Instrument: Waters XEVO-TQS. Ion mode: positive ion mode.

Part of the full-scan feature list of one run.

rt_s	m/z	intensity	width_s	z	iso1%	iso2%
376	567.880	1.3e8	8	-	-	-
376	567.944	1.3e8	8	-	-	-
376	568.008	1.3e8	8	-	-	-
376	568.072	1.3e8	8	-	-	-
376	568.136	1.3e8	8	-	-	-
376	568.200	1.3e8	8	-	-	-
376	568.264	1.3e8	8	-	-	-
376	568.328	1.3e8	8	-	-	-
376	656.551	1.3e8	12	-	-	-
376	656.615	1.3e8	12	-	-	-
376	656.679	1.3e8	12	-	-	-
376	656.743	1.3e8	8	-	-	-
376	656.808	1.3e8	8	-	-	-
376	655.975	1.3e8	14	-	-	-
376	656.039	1.3e8	8	-	-	-
376	656.295	1.3e8	10	-	-	-
376	656.359	1.3e8	12	-	-	-
376	656.423	1.3e8	12	-	-	-
376	656.103	1.3e8	12	-	-	-
376	655.911	1.3e8	8	-	-	-
376	568.392	1.3e8	8	-	-	-
376	568.456	1.3e8	8	-	-	-
376	568.520	1.3e8	8	-	-	-
376	568.584	1.3e8	8	-	-	-
376	568.648	1.3e8	8	-	-	-
376	700.598	1.3e8	10	-	-	-
376	612.760	1.3e8	6	-	-	-
376	612.696	1.3e8	6	-	-	-
376	611.864	1.3e8	6	-	-	-
376	611.992	1.3e8	8	-	-	-
376	612.056	1.3e8	8	-	-	-
376	612.120	1.3e8	8	-	-	-
376	612.184	1.3e8	10	-	-	-
376	612.248	1.3e8	10	-	-	-
376	612.312	1.3e8	8	-	-	-
376	612.376	1.3e8	10	-	-	-
376	612.440	1.3e8	10	-	-	-
376	612.504	1.3e8	10	-	-	-
376	612.568	1.3e8	10	-	-	-
376	612.632	1.3e8	6	-	-	-
376	611.928	1.3e8	6	-	-	-
376	524.216	1.3e8	8	-	-	-
376	524.151	1.3e8	8	-	-	-
376	524.087	1.3e8	8	-	-	-
376	524.023	1.3e8	8	-	-	-
376	523.959	1.3e8	12	-	-	-
376	524.280	1.3e8	8	-	-	-
376	524.343	1.3e8	8	-	-	-
376	524.472	1.3e8	8	-	-	-
376	524.407	1.3e8	8	-	-	-
376	567.816	1.3e8	8	-	-	-
376	568.776	1.3e8	8	-	-	-
376	523.895	1.3e8	10	-	-	-
376	524.536	1.3e8	10	-	-	-
376	568.712	1.3e8	8	-	-	-
376	524.600	1.3e8	16	-	-	-
376	612.824	1.3e8	6	-	-	-
376	612.952	1.3e8	6	-	-	-
376	612.888	1.3e8	6	-	-	-
376	613.016	1.3e8	6	-	-	-
376	569.032	1.3e8	12	-	-	-
376	613.144	1.2e8	6	-	-	-
376	613.080	1.2e8	6	-	-	-
376	613.208	1.2e8	6	-	-	-
376	613.464	1.2e8	6	-	-	-
376	655.847	1.2e8	8	-	-	-
376	613.336	1.2e8	6	-	-	-
376	613.272	1.2e8	6	-	-	-
376	613.528	1.1e8	6	-	-	-
376	613.400	1.1e8	6	-	-	-
376	611.800	1.1e8	6	-	-	-
378	745.733	1.3e8	8	-	-	-
378	745.669	1.3e8	8	-	-	-
378	744.581	1.3e8	14	-	-	-
378	744.517	1.3e8	10	-	-	-
378	744.453	1.3e8	14	-	-	-
378	744.133	1.3e8	10	-	-	-
378	744.069	1.3e8	12	-	-	-
378	744.004	1.3e8	12	-	-	-
378	743.876	1.3e8	8	-	-	-
378	557.380	1.3e8	6	-	-	-
378	557.444	1.3e8	6	-	-	-
378	557.572	1.3e8	6	-	-	-
378	744.197	1.3e8	16	-	-	-
378	744.389	1.3e8	14	-	-	-
378	744.325	1.3e8	14	-	-	-
378	744.261	1.3e8	16	-	-	-
378	788.499	1.3e8	16	-	-	-
378	788.435	1.3e8	10	-	-	-
378	788.371	1.3e8	14	-	-	-
378	788.307	1.3e8	16	-	-	-
378	788.243	1.3e8	16	-	-	-
378	788.755	1.3e8	8	-	-	-
378	788.691	1.3e8	12	-	-	-
378	788.627	1.3e8	10	-	-	-
378	788.563	1.3e8	10	-	-	-
378	788.179	1.3e8	10	-	-	-
378	788.115	1.3e8	10	-	-	-
378	788.051	1.3e8	8	-	-	-
378	787.987	1.3e8	8	-	-	-
378	787.923	1.3e8	8	-	-	-
378	700.086	1.3e8	10	-	-	-
378	700.726	1.3e8	12	-	-	-
378	700.534	1.3e8	12	-	-	-
378	700.470	1.3e8	12	-	-	-
378	700.278	1.3e8	14	-	-	-
378	513.395	1.3e8	8	-	-	-
378	513.331	1.3e8	8	-	-	-
378	513.267	1.3e8	8	-	-	-
378	513.203	1.3e8	8	-	-	-
378	832.417	1.3e8	10	-	-	-
378	513.139	1.3e8	8	-	-	-
378	513.075	1.3e8	8	-	-	-
378	513.011	1.3e8	6	-	-	-
378	512.947	1.3e8	6	-	-	-
378	832.353	1.3e8	12	-	-	-
378	832.288	1.3e8	10	-	-	-
378	832.161	1.3e8	8	-	-	-
378	832.096	1.3e8	8	-	-	-
378	832.032	1.3e8	8	-	-	-
378	831.968	1.3e8	8	-	-	-
378	513.459	1.3e8	8	-	-	-
378	513.523	1.3e8	8	-	-	-
378	832.545	1.3e8	8	-	-	-
378	490.858	1.3e8	8	-	-	-
378	514.036	1.3e8	6	-	-	-
378	513.972	1.3e8	6	-	-	-
378	513.907	1.3e8	8	-	-	-
378	832.481	1.3e8	8	-	-	-
378	513.843	1.3e8	8	-	-	-
378	513.779	1.3e8	6	-	-	-
378	513.715	1.3e8	8	-	-	-
378	513.651	1.3e8	8	-	-	-
378	513.587	1.3e8	8	-	-	-
378	492.075	1.3e8	8	-	-	-
378	492.011	1.3e8	8	-	-	-
378	491.947	1.3e8	8	-	-	-
378	491.883	1.3e8	8	-	-	-
378	491.819	1.3e8	8	-	-	-
378	491.755	1.3e8	8	-	-	-
378	491.691	1.3e8	8	-	-	-
378	491.627	1.3e8	8	-	-	-
378	491.563	1.3e8	8	-	-	-
378	491.499	1.3e8	8	-	-	-
378	491.435	1.3e8	8	-	-	-
378	491.371	1.3e8	8	-	-	-
378	491.307	1.3e8	8	-	-	-
378	491.243	1.3e8	8	-	-	-
378	491.178	1.3e8	8	-	-	-
378	491.114	1.3e8	8	-	-	-
378	491.050	1.3e8	8	-	-	-
378	490.986	1.3e8	8	-	-	-
378	490.922	1.3e8	8	-	-	-
378	832.609	1.3e8	8	-	-	-
378	535.420	1.3e8	6	-	-	-
378	535.356	1.3e8	6	-	-	-
378	535.292	1.3e8	6	-	-	-
378	535.228	1.3e8	6	-	-	-
378	535.164	1.3e8	6	-	-	-
378	535.036	1.3e8	6	-	-	-
378	535.932	1.3e8	6	-	-	-
378	535.740	1.3e8	6	-	-	-
378	535.676	1.3e8	6	-	-	-
378	832.673	1.3e8	8	-	-	-
378	535.612	1.3e8	6	-	-	-
378	535.548	1.3e8	6	-	-	-
378	535.484	1.3e8	6	-	-	-
378	833.761	1.3e8	8	-	-	-
378	833.697	1.3e8	8	-	-	-
378	833.633	1.3e8	8	-	-	-
378	833.569	1.3e8	8	-	-	-
378	833.505	1.3e8	8	-	-	-
378	833.441	1.3e8	8	-	-	-
378	833.377	1.3e8	8	-	-	-
378	833.313	1.3e8	8	-	-	-
378	833.249	1.3e8	8	-	-	-
378	833.185	1.3e8	8	-	-	-
378	833.121	1.3e8	8	-	-	-
378	833.057	1.3e8	8	-	-	-
378	832.993	1.3e8	8	-	-	-
378	832.929	1.3e8	8	-	-	-
378	832.865	1.3e8	8	-	-	-
378	832.801	1.3e8	8	-	-	-
378	832.737	1.3e8	8	-	-	-
378	832.224	1.3e8	8	-	-	-
378	447.513	1.3e8	8	-	-	-
378	447.449	1.3e8	8	-	-	-
378	469.474	1.3e8	8	-	-	-
378	447.385	1.3e8	8	-	-	-
378	447.321	1.3e8	8	-	-	-
378	447.257	1.3e8	8	-	-	-
378	469.538	1.3e8	8	-	-	-
378	447.193	1.3e8	8	-	-	-
378	447.128	1.3e8	8	-	-	-
378	469.410	1.3e8	8	-	-	-
378	447.064	1.3e8	8	-	-	-
378	446.936	1.3e8	8	-	-	-
378	446.872	1.3e8	8	-	-	-
378	446.808	1.3e8	8	-	-	-
378	789.459	1.3e8	8	-	-	-
378	469.602	1.3e8	8	-	-	-
378	469.666	1.3e8	8	-	-	-
378	789.523	1.3e8	8	-	-	-
378	469.730	1.3e8	8	-	-	-
378	447.000	1.3e8	8	-	-	-
378	469.346	1.3e8	8	-	-	-
378	469.026	1.3e8	8	-	-	-
378	468.898	1.3e8	8	-	-	-
378	469.090	1.3e8	8	-	-	-
378	469.154	1.3e8	8	-	-	-
378	447.833	1.3e8	8	-	-	-
378	469.218	1.3e8	8	-	-	-
378	447.705	1.3e8	8	-	-	-
378	469.282	1.3e8	8	-	-	-
378	447.641	1.3e8	8	-	-	-
378	789.395	1.3e8	8	-	-	-
378	447.577	1.3e8	8	-	-	-
378	425.359	1.3e8	8	-	-	-
378	468.962	1.3e8	8	-	-	-
378	789.139	1.3e8	8	-	-	-
378	789.075	1.3e8	8	-	-	-
378	789.011	1.3e8	8	-	-	-
378	788.947	1.3e8	8	-	-	-
378	789.779	1.3e8	8	-	-	-
378	468.833	1.3e8	8	-	-	-
378	469.986	1.3e8	8	-	-	-
378	788.883	1.3e8	8	-	-	-
378	789.267	1.3e8	8	-	-	-
378	789.331	1.3e8	8	-	-	-
378	789.203	1.3e8	8	-	-	-
378	469.922	1.3e8	8	-	-	-
378	469.858	1.3e8	8	-	-	-
378	789.715	1.3e8	8	-	-	-
378	788.819	1.3e8	8	-	-	-
378	425.423	1.3e8	8	-	-	-
378	789.651	1.3e8	8	-	-	-
378	789.587	1.3e8	8	-	-	-
378	469.794	1.3e8	8	-	-	-
378	425.295	1.3e8	8	-	-	-
378	557.316	1.3e8	6	-	-	-
378	470.050	1.3e8	8	-	-	-
378	535.100	1.3e8	6	-	-	-
378	447.769	1.3e8	8	-	-	-
378	833.825	1.3e8	8	-	-	-
378	535.804	1.3e8	6	-	-	-
378	514.100	1.3e8	6	-	-	-
378	534.972	1.3e8	6	-	-	-
378	701.623	1.3e8	8	-	-	-
378	512.883	1.3e8	8	-	-	-
378	745.797	1.3e8	8	-	-	-
378	557.508	1.3e8	6	-	-	-
378	447.897	1.3e8	8	-	-	-
378	535.868	1.3e8	6	-	-	-
378	557.636	1.3e8	6	-	-	-
378	789.843	1.3e8	8	-	-	-
378	789.907	1.3e8	8	-	-	-
378	831.904	1.3e8	8	-	-	-
378	425.487	1.3e8	8	-	-	-
378	468.769	1.3e8	8	-	-	-
378	657.000	1.3e8	14	-	-	-
378	656.935	1.3e8	8	-	-	-
378	425.551	1.3e8	8	-	-	-
378	447.961	1.3e8	8	-	-	-
378	657.128	1.3e8	8	-	-	-
378	535.996	1.3e8	6	-	-	-
378	490.794	1.3e8	8	-	-	-
378	470.114	1.3e8	8	-	-	-
378	701.687	1.3e8	8	-	-	-
378	656.871	1.3e8	8	-	-	-
378	790.099	1.3e8	8	-	-	-
378	657.064	1.3e8	14	-	-	-
378	789.971	1.3e8	8	-	-	-
378	448.025	1.3e8	8	-	-	-
378	833.889	1.3e8	6	-	-	-
378	534.908	1.3e8	6	-	-	-
378	557.252	1.3e8	6	-	-	-
378	657.448	1.3e8	8	-	-	-
378	790.035	1.3e8	8	-	-	-
378	657.256	1.3e8	8	-	-	-
378	557.188	1.3e8	6	-	-	-
378	557.700	1.3e8	6	-	-	-
378	657.192	1.3e8	8	-	-	-
378	512.819	1.2e8	6	-	-	-
378	790.227	1.2e8	8	-	-	-
378	557.764	1.2e8	6	-	-	-
378	834.145	1.2e8	10	-	-	-
378	557.124	1.2e8	6	-	-	-
378	834.273	1.2e8	6	-	-	-
378	492.139	1.2e8	8	-	-	-
378	448.089	1.2e8	8	-	-	-
378	657.320	1.2e8	8	-	-	-
378	787.858	1.2e8	8	-	-	-
378	657.384	1.2e8	8	-	-	-
378	470.178	1.2e8	8	-	-	-
378	790.163	1.2e8	8	-	-	-
378	557.060	1.2e8	6	-	-	-
378	790.291	1.2e8	8	-	-	-
378	492.203	1.2e8	8	-	-	-
378	579.596	1.2e8	6	-	-	-
378	536.060	1.2e8	6	-	-	-
378	657.512	1.2e8	8	-	-	-
378	536.124	1.1e8	6	-	-	-
378	833.953	1.1e8	8	-	-	-
378	834.081	1.1e8	8	-	-	-
378	790.355	1.1e8	8	-	-	-
378	699.830	1.1e8	8	-	-	-
378	579.404	1.1e8	6	-	-	-
378	579.532	1.1e8	6	-	-	-
378	557.956	1.1e8	6	-	-	-
378	557.828	1.1e8	6	-	-	-
378	579.468	1.1e8	6	-	-	-
378	446.744	1.1e8	8	-	-	-
378	743.812	1.1e8	8	-	-	-
378	557.892	1.1e8	6	-	-	-
378	534.844	1.0e8	6	-	-	-
378	834.017	1.0e8	8	-	-	-
378	701.751	1.0e8	8	-	-	-
397	116.202	1.3e8	8	-	-	-
397	116.266	1.3e8	8	-	-	-
397	116.330	1.3e8	8	-	-	-
397	116.138	1.3e8	10	-	-	-
397	361.202	1.3e8	171	-	-	-
397	361.138	1.3e8	171	-	-	-
397	361.074	1.3e8	171	-	-	-
397	361.010	1.3e8	173	-	-	-
397	360.946	1.3e8	171	-	-	-
397	360.818	1.3e8	171	-	-	-
397	360.754	1.3e8	171	-	-	-
397	360.690	1.3e8	171	-	-	-
397	360.626	1.3e8	171	-	-	-
397	360.882	1.3e8	173	-	-	-
397	358.897	1.3e8	181	-	-	-
397	358.833	1.3e8	181	-	-	-
397	358.769	1.3e8	175	-	-	-
397	358.705	1.3e8	175	-	-	-
397	358.641	1.3e8	175	-	-	-
397	115.562	1.3e8	8	-	-	-
397	358.577	1.3e8	173	-	-	-
397	115.626	1.3e8	8	-	-	-
397	115.690	1.3e8	8	-	-	-
397	358.513	1.3e8	171	-	-	-
397	115.754	1.3e8	8	-	-	-
397	115.818	1.3e8	10	-	-	-
397	115.882	1.3e8	10	-	-	-
397	115.946	1.3e8	10	-	-	-
397	116.010	1.3e8	10	-	-	-
397	116.074	1.3e8	10	-	-	-
397	358.961	1.3e8	181	-	-	-
397	359.025	1.3e8	175	-	-	-
397	359.282	1.3e8	171	-	-	-
397	359.218	1.3e8	175	-	-	-
397	359.154	1.3e8	175	-	-	-
397	359.089	1.3e8	175	-	-	-
397	116.394	1.3e8	6	-	-	-
397	88.151	1.1e8	8	-	-	-
399	359.346	1.3e8	171	-	-	-
401	360.498	1.3e8	169	-	-	-
401	361.331	1.3e8	169	-	-	-
401	361.266	1.3e8	171	-	-	-
401	360.562	1.3e8	171	-	-	-
401	358.449	1.3e8	169	-	-	-
407	125.681	1.3e8	35	-	-	-
407	125.809	1.3e8	39	-	-	-
407	125.873	1.3e8	39	-	-	-
407	126.065	1.3e8	37	-	-	-
407	126.129	1.3e8	39	-	-	-
407	126.193	1.3e8	33	-	-	-
407	125.616	1.3e8	33	-	-	-
407	167.115	1.3e8	33	-	-	-
407	126.257	1.3e8	33	-	-	-
407	125.488	1.1e8	29	-	-	-
409	126.001	1.3e8	41	-	-	-
409	359.410	1.3e8	169	-	-	-
409	166.987	1.3e8	31	-	-	-
409	166.923	1.3e8	31	-	-	-
409	167.051	1.3e8	31	-	-	-
409	166.859	1.3e8	31	-	-	-
409	167.179	1.3e8	31	-	-	-
409	166.730	1.3e8	29	-	-	-
409	166.666	1.3e8	33	-	-	-
409	166.602	1.2e8	31	-	-	-
409	166.794	1.2e8	33	-	-	-
409	167.243	1.2e8	29	-	-	-
409	166.538	1.0e8	29	-	-	-
411	125.745	1.3e8	37	-	-	-
411	125.937	1.3e8	41	-	-	-
411	361.331	1.3e8	169	-	-	-
411	144.765	1.3e8	171	-	-	-
411	144.829	1.3e8	171	-	-	-
411	144.893	1.3e8	171	-	-	-
411	144.957	1.3e8	171	-	-	-
411	145.021	1.3e8	171	-	-	-
411	145.085	1.3e8	171	-	-	-
411	145.149	1.3e8	171	-	-	-
411	144.701	1.3e8	171	-	-	-
411	125.552	1.2e8	31	-	-	-
413	144.637	1.3e8	171	-	-	-
415	145.213	1.3e8	171	-	-	-
415	144.509	1.3e8	169	-	-	-
415	144.573	1.3e8	171	-	-	-
